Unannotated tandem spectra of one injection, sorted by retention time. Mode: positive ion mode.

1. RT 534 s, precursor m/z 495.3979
98.9848 100
100.9895 9
116.9938 16
267.1700 14
309.1713 6
333.2123 6
435.3562 20
436.3656 10
437.3966 6
457.3422 12

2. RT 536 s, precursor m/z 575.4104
81.0299 23
117.0912 100
137.1097 19
149.0830 17
175.1322 58
186.1254 41
215.1427 27
233.1781 38
244.1660 29
573.3999 29

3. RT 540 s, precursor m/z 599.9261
98.9853 34
133.0860 25
162.9722 25
166.0980 40
227.2044 88
255.2305 83
479.3229 24
585.5121 27
597.4297 51
599.9306 100

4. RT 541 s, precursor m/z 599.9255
99.0826 19
166.0965 15
167.0996 18
227.2004 61
228.2059 15
255.2290 71
256.2327 19
294.2548 16
597.4346 49
599.9224 100

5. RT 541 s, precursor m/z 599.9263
81.0710 26
227.1748 21
227.2062 89
228.2076 28
255.2354 87
284.8145 19
315.2319 25
597.3065 20
597.4343 52
599.9199 100

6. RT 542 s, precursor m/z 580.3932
117.0930 11
199.1721 10
227.1997 9
233.1744 8
255.2331 32
256.2373 9
282.2815 12
324.2835 12
577.3990 7
580.3933 100

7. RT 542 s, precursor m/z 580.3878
98.9856 8
215.1447 5
227.1989 13
255.2311 5
282.2798 12
283.2698 4
299.3060 6
308.2924 5
481.1440 5
580.3884 100

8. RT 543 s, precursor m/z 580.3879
99.0806 4
111.0838 5
227.2039 8
255.2306 8
282.2802 10
283.2639 4
435.3566 4
577.9097 5
578.4080 6
580.3872 100

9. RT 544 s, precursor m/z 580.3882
227.2003 14
282.2815 12
310.3053 11
324.2895 8
371.2345 7
411.7616 8
577.9017 10
578.4183 9
578.4938 10
580.3901 100

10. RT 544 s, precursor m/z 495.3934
98.9838 100
113.1295 4
155.0077 3
237.2401 3
239.0123 4
267.1674 6
268.1747 12
435.3550 14
436.3551 5
457.3431 8

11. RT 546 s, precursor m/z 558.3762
98.9867 8
124.0878 73
126.0644 11
237.2169 15
255.2324 45
265.2497 10
283.2673 25
284.2701 10
435.3770 9
558.3766 100

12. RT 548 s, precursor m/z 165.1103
83.0579 10
84.0410 5
107.0608 9
124.0864 100
148.0502 5
148.0877 14
150.0839 6
165.1075 26

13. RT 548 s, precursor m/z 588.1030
117.0899 82
137.1104 27
175.1335 36
233.1746 100
267.9368 19
349.1823 24
455.9918 22
585.3942 28
585.4861 38
586.0479 69

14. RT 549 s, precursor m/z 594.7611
81.0315 17
101.0953 15
117.0912 100
157.1051 18
175.1336 62
186.1229 39
233.1758 17
234.1765 13
310.2859 14
575.4902 14

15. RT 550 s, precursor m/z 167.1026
84.0469 8
85.0400 4
101.9455 3
109.0433 3
124.0070 7
124.0880 100
125.0828 16
148.0787 4
149.0735 4
150.0641 4

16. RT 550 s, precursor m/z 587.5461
115.0758 5
117.0919 13
157.1226 4
175.1327 12
204.1618 4
233.1728 6
584.4501 10
585.4024 5
585.4691 7
587.5486 100

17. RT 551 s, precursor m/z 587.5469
117.0923 10
175.1317 8
186.1237 3
291.2176 3
584.4583 28
584.5153 4
585.4114 4
585.4630 9
586.0467 3
587.5512 100

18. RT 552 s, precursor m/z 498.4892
86.0680 13
98.9839 100
184.1471 11
238.2549 13
267.1718 24
457.3352 21
458.3536 11
480.4831 30
495.5592 26
496.8413 11

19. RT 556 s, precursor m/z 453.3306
157.0956 15
177.0947 10
187.0363 100
188.0418 14
189.0496 16
211.0372 10
220.1779 11
279.9216 13
299.1851 10
451.3312 10

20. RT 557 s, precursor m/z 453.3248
85.0997 16
98.9848 55
125.0696 12
152.1072 11
157.1201 20
187.0397 100
227.0916 11
227.1969 13
418.3310 20
450.3762 14

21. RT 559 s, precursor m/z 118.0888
105.9986 14
106.2358 6
118.0866 100

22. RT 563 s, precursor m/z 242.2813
85.1031 15
128.1087 7
199.2235 8
200.2010 4
227.8966 5
242.2849 100

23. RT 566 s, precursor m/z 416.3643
150.0690 12
151.0764 71
152.0779 16
163.0734 10
163.1131 11
173.0988 9
177.0948 19
191.1039 10
414.2896 11
416.3676 100

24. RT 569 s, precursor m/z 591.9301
89.0580 34
227.2020 100
255.2269 55
283.2610 37
327.3419 35
352.2444 54
576.5653 34
588.5530 74
589.3836 60
591.9283 62

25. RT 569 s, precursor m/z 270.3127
79.0549 92
124.0873 58
131.0663 97
203.0839 58
211.0441 53
215.9746 100
229.1443 78
251.1233 64
268.2749 61

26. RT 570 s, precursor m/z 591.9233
228.2072 68
283.2626 49
310.3137 100
311.2903 35
327.3467 27
588.8815 27
589.3794 25
589.4152 29
589.5566 38
590.4229 35

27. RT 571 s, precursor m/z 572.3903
98.9867 5
227.2009 9
283.2635 5
284.1198 6
331.2420 5
569.3083 10
569.4059 5
569.5724 10
570.4144 7
572.3933 100

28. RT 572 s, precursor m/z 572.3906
168.0401 6
227.2008 9
255.2315 5
264.2746 4
265.1842 4
283.2645 6
569.3005 5
569.4227 4
570.4118 5
572.3904 100

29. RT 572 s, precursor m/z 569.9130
179.1034 43
255.2344 45
282.2813 85
283.2672 100
284.2926 78
310.3133 48
311.3150 66
566.5882 48
567.5706 68
568.4106 63

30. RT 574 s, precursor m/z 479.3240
81.0660 11
82.9451 11
98.9828 68
114.0683 10
116.9970 19
267.1823 14
311.2980 12
429.7644 11
436.3683 17
479.3268 100

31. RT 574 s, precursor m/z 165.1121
122.0732 8
124.0864 100
125.0714 5
126.0830 5
131.0598 4
148.0874 5
165.1133 46

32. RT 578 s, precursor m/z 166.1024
84.0441 8
122.0939 2
124.0884 54
125.0764 5
125.0966 2
135.0914 2
148.0821 2
149.0888 2
151.0135 3
166.0988 100

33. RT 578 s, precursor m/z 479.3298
98.9840 77
267.1714 14
283.2618 9
311.1370 14
314.1548 10
417.2628 8
435.3268 12
459.2884 8
464.4064 8
479.3243 100

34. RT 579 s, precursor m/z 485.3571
149.1342 23
167.1416 11
201.1880 30
227.2034 13
265.2457 31
266.2507 12
283.2598 19
316.8440 12
447.4233 14
485.3544 100

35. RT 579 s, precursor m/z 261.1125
90.9767 100
159.0963 29
161.0932 25
178.0837 30
259.1113 26

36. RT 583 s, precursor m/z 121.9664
106.0644 100
121.9644 63

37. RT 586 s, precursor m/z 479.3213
90.9769 6
98.9852 21
100.9849 4
124.9360 7
139.1215 3
267.1718 5
311.1456 7
421.1882 4
435.3669 6
479.3259 100

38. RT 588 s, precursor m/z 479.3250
98.9832 9
116.9981 3
124.9426 3
148.1222 3
311.1275 6
312.0445 3
340.2494 3
435.3739 4
477.4039 3
479.3228 100

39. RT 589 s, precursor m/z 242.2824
85.1030 15
90.9738 2
162.1219 3
183.0760 3
199.2261 2
201.8510 3
228.0995 4
242.2852 100

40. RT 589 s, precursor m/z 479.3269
98.9838 20
124.9392 5
242.9247 4
267.1678 4
268.1688 4
311.1369 11
374.1057 4
381.3320 4
476.3042 8
479.3264 100

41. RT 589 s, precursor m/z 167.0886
83.0585 9
84.0658 5
85.0394 4
86.0624 5
123.0930 5
124.0870 100
125.0887 21
143.9708 5
148.0909 11
150.0989 5

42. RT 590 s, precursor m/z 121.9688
79.0549 23
95.0624 35
121.9687 100

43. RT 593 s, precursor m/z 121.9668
121.9650 100
122.0623 24
122.0942 89

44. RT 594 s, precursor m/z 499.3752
98.9859 5
133.0263 23
149.1347 4
173.1331 3
222.1453 4
457.2845 5
457.3436 8
458.3539 7
497.2345 4
499.3707 100

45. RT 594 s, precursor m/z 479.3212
98.9825 14
124.9375 7
198.1322 3
239.1442 4
311.1041 4
311.1382 10
329.1503 4
461.6889 4
465.3677 4
479.3268 100

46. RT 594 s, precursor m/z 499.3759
101.0679 4
124.0841 4
133.0238 33
401.1705 4
457.2739 4
457.3318 4
458.3398 6
496.4054 5
497.2419 5
499.3769 100

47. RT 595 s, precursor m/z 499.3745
133.0240 22
411.3198 3
427.4509 3
451.1062 3
457.2786 3
457.3382 6
480.3576 3
497.2495 3
497.8706 3
499.3719 100

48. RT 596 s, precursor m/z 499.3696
101.0705 8
126.0733 13
133.0253 38
134.0291 7
457.3431 14
475.4080 9
482.4733 7
496.4303 7
496.5770 13
499.3708 100

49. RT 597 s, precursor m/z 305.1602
91.0515 22
127.1516 21
162.0891 28
177.1043 22
212.2324 55
303.1458 100

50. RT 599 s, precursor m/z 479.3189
98.9827 18
124.9381 12
133.0832 3
228.2236 3
233.0267 3
311.1367 6
312.1475 3
449.3918 3
477.3538 3
479.3253 100

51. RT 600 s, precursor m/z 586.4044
184.8966 7
199.1748 6
229.1458 7
280.3032 6
479.6673 8
529.4639 7
567.5613 9
583.4623 8
584.5640 12
586.4080 100

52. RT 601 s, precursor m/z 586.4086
166.0635 11
268.2752 15
426.9523 10
475.4518 12
566.5522 11
568.5635 12
583.4000 10
584.2969 10
584.5543 18
586.4064 100

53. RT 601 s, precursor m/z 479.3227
89.0585 3
90.9782 3
116.9928 3
124.9351 4
220.0755 3
299.1958 3
311.1336 15
373.1411 3
434.2386 3
479.3267 100

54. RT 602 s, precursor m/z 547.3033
98.9838 10
264.2538 11
478.0170 10
479.3247 100
480.3324 12
481.3273 15
504.3890 13
544.4145 13
545.3605 38
547.3115 45

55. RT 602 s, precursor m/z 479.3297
98.9830 100
124.9346 21
143.0497 21
217.0882 29
311.1367 95
329.1644 24
340.9527 20
420.2367 26
425.2365 23
443.0402 19

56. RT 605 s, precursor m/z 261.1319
90.9783 6
138.1040 3
139.9784 3
153.1042 2
159.9758 4
202.0081 2
203.1476 2
220.1221 4
242.1612 3
261.1306 100

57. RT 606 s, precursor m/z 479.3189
124.9389 13
311.1365 6
311.3016 5
341.2043 5
365.0259 5
405.2040 5
465.3488 4
477.3430 5
477.4340 4
479.3238 100

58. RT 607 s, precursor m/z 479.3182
98.9838 13
226.1005 3
267.2152 5
311.1341 23
367.1237 4
416.3438 4
419.2496 4
436.9315 4
477.3630 3
479.3236 100

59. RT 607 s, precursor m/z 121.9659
103.9584 13
117.0847 13
121.9660 100

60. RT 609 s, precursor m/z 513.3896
147.0422 9
147.0773 7
148.0333 7
175.1382 7
247.0252 7
457.3501 7
511.3275 11
511.3929 9
511.4454 14
513.3899 100

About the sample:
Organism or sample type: Homo sapiens
MS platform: maXis
Preparation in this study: Dry fecal swabs extracted in 90% ethanol, resuspended in 50% methanol; reverse-phase C18 LC, positive electrospray, qTOF (maXis).
Study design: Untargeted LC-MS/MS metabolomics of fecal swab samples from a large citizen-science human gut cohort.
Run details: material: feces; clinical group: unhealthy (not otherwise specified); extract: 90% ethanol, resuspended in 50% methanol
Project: AmericanGut3K dataset
Accession: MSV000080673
